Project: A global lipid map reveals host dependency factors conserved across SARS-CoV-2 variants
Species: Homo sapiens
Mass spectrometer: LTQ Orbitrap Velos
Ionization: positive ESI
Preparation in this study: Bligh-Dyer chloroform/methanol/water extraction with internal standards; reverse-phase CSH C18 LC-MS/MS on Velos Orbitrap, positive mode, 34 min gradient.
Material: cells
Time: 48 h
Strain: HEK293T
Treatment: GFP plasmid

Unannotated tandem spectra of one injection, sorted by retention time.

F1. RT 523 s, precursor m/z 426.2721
strong (>30%): 105.070 106.074
medium (5-30%): 107.077 303.168 330.195 331.199 426.277
weak (<5%): 226.131 302.164

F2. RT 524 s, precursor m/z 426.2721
strong (>30%): 226.130 302.175 303.165
medium (5-30%): 105.034 106.019 225.121 227.127 301.065 331.205
weak (<5%): 330.212

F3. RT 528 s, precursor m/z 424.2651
strong (>30%): 225.128 301.181
medium (5-30%): 105.032 329.217

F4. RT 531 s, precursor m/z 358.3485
strong (>30%): 134.064 136.084 296.319 297.339
medium (5-30%): 91.038 115.131 326.362 340.342
weak (<5%): 339.371

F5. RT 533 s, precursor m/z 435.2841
strong (>30%): 156.139
medium (5-30%): 105.034
weak (<5%): 101.019 105.997 151.100 169.213 184.913 190.948 217.964 253.016 288.698 294.740 296.288 352.299

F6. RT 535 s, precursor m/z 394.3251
strong (>30%): 268.282 302.255
medium (5-30%): 90.984 358.363
weak (<5%): 136.139 266.319

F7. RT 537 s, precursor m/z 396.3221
strong (>30%): 303.280 304.273
medium (5-30%): 91.017 269.335 302.301 338.333 358.379 359.443 364.375 378.354 379.355
weak (<5%): 136.082

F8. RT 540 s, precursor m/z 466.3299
strong (>30%): 379.215
medium (5-30%): 378.449 431.397 448.393 449.386
weak (<5%): 241.238 430.447

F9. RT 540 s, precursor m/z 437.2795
strong (>30%): 140.166 156.140 272.079 374.978
medium (5-30%): 117.009 231.055

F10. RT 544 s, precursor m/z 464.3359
strong (>30%): 310.373 377.267 446.355
medium (5-30%): 171.201 376.321 428.477 447.405
weak (<5%): 338.395 390.347 426.343

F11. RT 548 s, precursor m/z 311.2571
strong (>30%): 268.261 282.215
medium (5-30%): 293.252
weak (<5%): 275.219

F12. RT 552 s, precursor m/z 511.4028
strong (>30%): 364.348 453.419 493.535 494.505
medium (5-30%): 184.159 310.263 311.290 313.325 390.764 424.383 429.231 443.344 451.325 452.317 455.321 467.322 483.357 492.664
